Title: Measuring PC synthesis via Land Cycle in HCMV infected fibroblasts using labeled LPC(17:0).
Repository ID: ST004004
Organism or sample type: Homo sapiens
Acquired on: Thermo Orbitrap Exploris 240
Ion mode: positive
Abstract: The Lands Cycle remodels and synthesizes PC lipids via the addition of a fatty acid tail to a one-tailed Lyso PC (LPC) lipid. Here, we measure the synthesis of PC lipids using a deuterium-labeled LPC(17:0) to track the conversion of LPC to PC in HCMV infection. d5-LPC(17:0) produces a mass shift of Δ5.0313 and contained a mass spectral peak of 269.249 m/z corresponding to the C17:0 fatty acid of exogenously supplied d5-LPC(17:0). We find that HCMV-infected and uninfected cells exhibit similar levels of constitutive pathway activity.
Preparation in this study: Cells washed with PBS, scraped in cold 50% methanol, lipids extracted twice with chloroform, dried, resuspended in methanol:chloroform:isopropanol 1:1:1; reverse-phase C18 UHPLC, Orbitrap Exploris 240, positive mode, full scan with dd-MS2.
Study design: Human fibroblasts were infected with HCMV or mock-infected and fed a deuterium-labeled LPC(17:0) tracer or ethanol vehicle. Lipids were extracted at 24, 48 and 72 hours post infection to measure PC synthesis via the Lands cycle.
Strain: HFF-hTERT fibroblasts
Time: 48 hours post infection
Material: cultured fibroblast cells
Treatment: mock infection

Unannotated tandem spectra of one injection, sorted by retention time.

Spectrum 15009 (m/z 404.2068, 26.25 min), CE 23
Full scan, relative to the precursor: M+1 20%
MZ,Abundance
222.2267,87
243.7850,100
294.1160,90
306.7447,77

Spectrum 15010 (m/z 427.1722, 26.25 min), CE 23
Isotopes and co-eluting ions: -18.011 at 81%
MZ,Abundance
202.0890,43
233.0062,23
310.3382,24
358.2295,23
427.1725,100

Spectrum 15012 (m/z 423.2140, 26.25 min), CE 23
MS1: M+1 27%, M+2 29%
MZ,Abundance
83.9461,6
96.8794,7
100.9050,8
395.6968,6
423.2142,100

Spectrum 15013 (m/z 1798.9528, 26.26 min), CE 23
MZ,Abundance
300.6588,91
358.6757,98
553.4237,86
578.4359,89
618.1931,100

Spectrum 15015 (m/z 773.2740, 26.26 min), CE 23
MZ,Abundance
83.0689,68
107.9669,100
168.0667,68
203.0327,73
395.4483,73
438.7564,76
530.1136,87
640.2557,75
717.9631,86

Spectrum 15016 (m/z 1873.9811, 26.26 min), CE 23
MZ,Abundance
174.3738,80
204.8352,83
214.1659,82
235.5023,90
448.5107,94
557.5187,100
1557.2207,99

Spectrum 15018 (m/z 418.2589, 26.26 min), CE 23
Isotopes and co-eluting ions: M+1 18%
MZ,Abundance
54.1712,95
69.0867,97
78.0465,100
87.6735,91
139.4088,89
144.6383,85
173.3989,85
182.3389,89
183.5470,83
239.2757,90

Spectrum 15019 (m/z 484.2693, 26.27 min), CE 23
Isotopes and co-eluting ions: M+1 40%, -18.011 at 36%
MZ,Abundance
80.9503,47
129.0477,50
219.8289,49
484.2728,100

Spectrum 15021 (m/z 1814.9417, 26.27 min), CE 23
MZ,Abundance
151.5464,79
172.4274,78
173.8154,82
176.9126,100
348.2469,84
431.6821,96
514.6566,75
677.3499,87
975.0275,91
997.7158,81
1422.8898,86
1434.0747,90
1756.0300,91

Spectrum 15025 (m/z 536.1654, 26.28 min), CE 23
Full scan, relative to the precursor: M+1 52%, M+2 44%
MZ,Abundance
98.0784,23
99.0855,23
112.9073,22
153.0593,23
172.0892,23
202.0657,40
281.0515,36
299.0614,100
344.7174,21
415.0347,27

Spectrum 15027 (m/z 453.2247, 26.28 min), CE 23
MZ,Abundance
55.8960,25
55.8980,25
57.0395,24
62.0410,30
156.0521,27
201.0669,25
247.1460,29
299.1176,29
356.0963,26
453.2250,100

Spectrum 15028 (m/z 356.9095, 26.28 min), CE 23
MZ,Abundance
55.9857,74
202.1566,79
277.9236,83
314.1827,100

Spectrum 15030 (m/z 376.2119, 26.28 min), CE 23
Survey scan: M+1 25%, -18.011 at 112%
MZ,Abundance
88.9782,84
175.0383,81
182.8859,87
228.0347,100
314.9806,85
339.1934,70

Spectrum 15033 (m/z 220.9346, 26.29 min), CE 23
MZ,Abundance
55.9865,24
90.9766,100
158.0239,29

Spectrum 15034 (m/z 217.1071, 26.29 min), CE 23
MZ,Abundance
73.0149,20
77.9494,17
79.9405,21
90.0720,16
107.9907,22
155.0706,28
217.1065,100

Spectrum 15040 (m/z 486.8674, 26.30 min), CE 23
MZ,Abundance
78.0386,100
114.0675,94
168.0160,88
268.2686,98

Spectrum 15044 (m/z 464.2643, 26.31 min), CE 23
MZ,Abundance
90.0372,77
131.8843,70
140.0875,100
288.9504,89
294.9221,87
312.3092,86
337.8894,79
430.3118,87

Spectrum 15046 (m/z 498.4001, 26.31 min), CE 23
MZ,Abundance
54.9694,80
66.9696,81
111.8983,82
122.9990,83
127.8831,83
330.1984,85
431.1876,77
459.7601,100

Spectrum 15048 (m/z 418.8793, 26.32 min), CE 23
MZ,Abundance
58.0096,88
67.9503,100
88.0652,93
104.9699,93
145.8163,79

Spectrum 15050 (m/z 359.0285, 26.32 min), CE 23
MZ,Abundance
51.3407,85
60.7116,100
65.0938,81
139.1316,80
141.2883,80
144.7304,75
146.5663,89
156.6176,80
178.2452,93
211.1020,80
212.3690,81
254.6023,92

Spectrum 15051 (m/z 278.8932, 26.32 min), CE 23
MZ,Abundance
67.9405,79
80.1018,76
202.0869,100

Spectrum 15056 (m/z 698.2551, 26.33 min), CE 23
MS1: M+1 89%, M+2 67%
MZ,Abundance
78.1829,80
81.1387,77
104.3114,85
114.4080,76
230.4842,100
303.5723,89
315.8495,83

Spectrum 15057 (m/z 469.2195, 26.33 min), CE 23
MZ,Abundance
77.9973,22
171.9283,20
469.2184,100

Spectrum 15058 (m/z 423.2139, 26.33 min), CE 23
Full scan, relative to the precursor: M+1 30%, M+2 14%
MZ,Abundance
59.0183,94
64.9134,100
112.9952,92
358.7933,96
365.1057,94

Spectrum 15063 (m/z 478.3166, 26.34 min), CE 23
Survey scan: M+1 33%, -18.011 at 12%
MZ,Abundance
64.9886,100
95.9406,83
310.0238,90
322.8047,97
333.1250,84
392.8406,97

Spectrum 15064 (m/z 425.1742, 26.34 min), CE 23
MZ,Abundance
84.9453,21
88.9782,19
95.9824,21
104.1254,18
137.0064,20
157.8235,19
202.0200,19
246.1335,21
393.3466,19
425.1750,100

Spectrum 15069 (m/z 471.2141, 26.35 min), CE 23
MZ,Abundance
88.9496,12
126.8941,11
262.2012,11
289.3470,11
376.1305,11
432.1881,11
471.2140,100

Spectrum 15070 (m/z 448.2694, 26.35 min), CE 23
MZ,Abundance
58.9876,56
65.0706,61
106.9329,63
143.8149,52
202.0657,100
212.1506,59
246.9400,54
364.4492,53

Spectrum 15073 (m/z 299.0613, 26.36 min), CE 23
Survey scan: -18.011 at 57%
MZ,Abundance
50.0472,86
59.9312,66
103.9252,64
219.7935,57
225.1272,87
299.0620,100

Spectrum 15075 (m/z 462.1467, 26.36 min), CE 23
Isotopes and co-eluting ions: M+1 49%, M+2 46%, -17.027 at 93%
MZ,Abundance
51.9859,85
208.1935,92
323.9811,85
335.1325,100

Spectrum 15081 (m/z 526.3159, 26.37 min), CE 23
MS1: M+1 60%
MZ,Abundance
151.0248,55
202.0657,100
292.6957,61
458.8488,52

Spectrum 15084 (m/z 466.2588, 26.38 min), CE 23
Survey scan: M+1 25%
MZ,Abundance
63.9551,79
162.8938,67
315.0778,89
415.7460,100

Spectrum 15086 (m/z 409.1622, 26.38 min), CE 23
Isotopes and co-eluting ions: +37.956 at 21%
MZ,Abundance
82.0444,15
164.2083,17
265.0231,16
359.8312,16
409.1621,100

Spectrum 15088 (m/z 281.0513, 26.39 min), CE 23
MZ,Abundance
122.8828,28
202.0656,42
202.0888,57
216.0677,26
223.9016,28
281.0518,100

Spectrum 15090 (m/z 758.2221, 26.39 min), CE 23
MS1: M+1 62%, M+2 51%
MZ,Abundance
149.0447,10
167.0557,12
184.0729,6
221.0844,17
223.1313,6
225.0427,6
239.0950,26
281.0513,30
299.0619,100
318.2464,5
341.0181,6
355.0695,39
359.0290,39
415.0364,36
429.0885,58
478.1096,5
503.1078,53
525.6190,5
563.4146,5
758.2150,5

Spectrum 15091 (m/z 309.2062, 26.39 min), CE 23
MZ,Abundance
85.9809,60
88.1083,57
102.9409,58
110.0630,57
183.0537,63
283.2084,70
301.3369,61
309.2060,100

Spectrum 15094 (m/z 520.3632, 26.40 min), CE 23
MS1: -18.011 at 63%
MZ,Abundance
62.9915,86
70.2649,85
82.4145,76
82.9095,81
107.2630,82
123.4222,96
226.7117,100
270.9700,79
408.5079,91

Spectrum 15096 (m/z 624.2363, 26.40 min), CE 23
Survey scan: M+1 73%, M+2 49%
MZ,Abundance
92.6640,79
111.2672,77
138.9564,80
162.0057,77
171.8345,83
194.2514,76
350.5289,100

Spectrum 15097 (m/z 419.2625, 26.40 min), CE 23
MZ,Abundance
106.9560,100
128.0015,98
325.2455,96

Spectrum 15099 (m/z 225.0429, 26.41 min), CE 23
MZ,Abundance
79.9102,23
98.9991,22
182.0162,19
225.0427,100

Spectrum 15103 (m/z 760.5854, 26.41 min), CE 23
MZ,Abundance
184.0737,53
221.0834,18
239.0953,27
281.0516,46
283.0492,24
299.0624,100
300.0634,43
301.0606,31
355.0702,47
356.0709,33
357.0672,37
359.0291,24
361.0262,23
416.0374,30
417.0353,27
429.0883,24
430.0891,23
431.0882,63
503.1071,16
504.1091,27
505.1058,57
724.9604,17

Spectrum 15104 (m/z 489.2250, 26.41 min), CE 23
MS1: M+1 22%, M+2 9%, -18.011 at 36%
MZ,Abundance
103.1034,3
141.8878,3
227.1623,3
311.9646,4
489.2253,100

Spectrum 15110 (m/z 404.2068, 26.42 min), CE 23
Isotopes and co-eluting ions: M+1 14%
MZ,Abundance
55.4812,78
65.4309,79
68.6480,68
69.7332,73
80.7126,77
90.7689,82
96.7982,97
133.1930,86
145.8132,75
146.2794,84
189.7542,83
264.8138,84
268.4566,78
307.0657,100

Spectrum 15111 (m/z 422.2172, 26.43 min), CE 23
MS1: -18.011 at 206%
MZ,Abundance
50.2589,67
50.8625,65
76.2930,64
77.3348,69
88.9784,100
92.1700,73
129.8938,83
176.5804,76
308.7704,62

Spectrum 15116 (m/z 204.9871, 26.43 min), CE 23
MZ,Abundance
46.9794,11
69.0166,11
88.9781,20
93.0649,12
183.0297,13
204.9869,100

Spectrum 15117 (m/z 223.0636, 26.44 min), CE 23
MZ,Abundance
67.0046,9
71.0314,8
200.0793,8
223.0635,100

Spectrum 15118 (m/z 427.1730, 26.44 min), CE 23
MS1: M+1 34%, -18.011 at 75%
MZ,Abundance
63.3315,9
82.0836,8
104.6296,8
140.7570,8
230.3002,7
301.4271,9
360.4480,8
360.9299,8
427.1735,100

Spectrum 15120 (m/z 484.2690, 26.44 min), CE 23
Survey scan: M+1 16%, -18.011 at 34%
MZ,Abundance
60.9558,13
98.0223,14
178.9852,16
183.1192,13
238.9799,14
270.9160,13
275.9927,15
379.1885,14
467.3581,15
484.2745,100

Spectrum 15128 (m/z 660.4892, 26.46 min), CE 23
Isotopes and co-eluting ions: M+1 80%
MZ,Abundance
89.0598,89
121.0049,88
133.0856,100
267.1984,79
293.0906,78
317.0463,84
332.1772,76
334.8225,79
402.0497,83

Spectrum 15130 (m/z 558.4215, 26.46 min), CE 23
MZ,Abundance
67.9704,87
68.9254,81
83.0500,91
146.9470,100
208.7642,86
282.9483,89

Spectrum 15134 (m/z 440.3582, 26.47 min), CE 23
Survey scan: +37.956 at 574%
MZ,Abundance
52.6547,93
72.8687,100
192.7761,87
193.4293,94
217.9697,83
300.5652,83

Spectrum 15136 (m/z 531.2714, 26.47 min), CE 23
MZ,Abundance
65.8818,8
95.0220,8
179.2324,7
202.0656,13
324.8434,8
356.8415,9
430.2037,8
496.0086,7
531.2715,100

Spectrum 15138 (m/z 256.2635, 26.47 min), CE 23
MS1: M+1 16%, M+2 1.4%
MZ,Abundance
256.2634,100

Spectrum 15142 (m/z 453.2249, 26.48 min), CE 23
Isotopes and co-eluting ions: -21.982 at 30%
MZ,Abundance
50.9149,9
84.0142,10
208.9230,9
250.9395,9
301.3539,11
453.2241,100

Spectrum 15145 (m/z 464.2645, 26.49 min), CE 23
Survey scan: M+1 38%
MZ,Abundance
85.9162,83
153.0550,100
184.0470,96
333.2154,90

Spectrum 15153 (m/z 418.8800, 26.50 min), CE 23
MZ,Abundance
70.0372,61
79.0337,58
135.0105,60
180.9894,62
202.0656,100
229.2533,64
282.9056,71
327.3840,65
382.8278,59

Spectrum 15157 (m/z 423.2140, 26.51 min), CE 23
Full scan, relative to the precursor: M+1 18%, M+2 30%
MZ,Abundance
54.9450,2
133.0858,3
162.1541,2
177.2282,2
208.1174,2
365.8355,2
370.0042,2
395.4049,2
423.2140,100

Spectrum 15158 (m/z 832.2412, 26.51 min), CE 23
MZ,Abundance
142.9965,9
168.1815,8
168.1964,8
221.0849,17
239.0953,16
281.0514,16
299.0624,24
355.0698,100
359.0313,13
366.8328,8
415.0359,14
429.0890,13
528.1516,8
551.9850,10
565.9064,9
639.0010,8

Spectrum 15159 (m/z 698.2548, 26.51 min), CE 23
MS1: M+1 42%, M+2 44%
MZ,Abundance
92.0309,43
215.1772,49
239.0949,79
281.1402,50
295.1037,52
303.1917,46
369.1226,100
540.3427,46
620.1321,47
657.0255,46

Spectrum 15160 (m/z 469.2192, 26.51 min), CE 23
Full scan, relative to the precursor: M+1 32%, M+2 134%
MZ,Abundance
103.0249,6
166.1615,6
172.1609,5
320.0773,7
328.0509,6
336.7932,6
337.3738,6
339.1545,6
355.6508,7
389.2238,5
469.2192,100
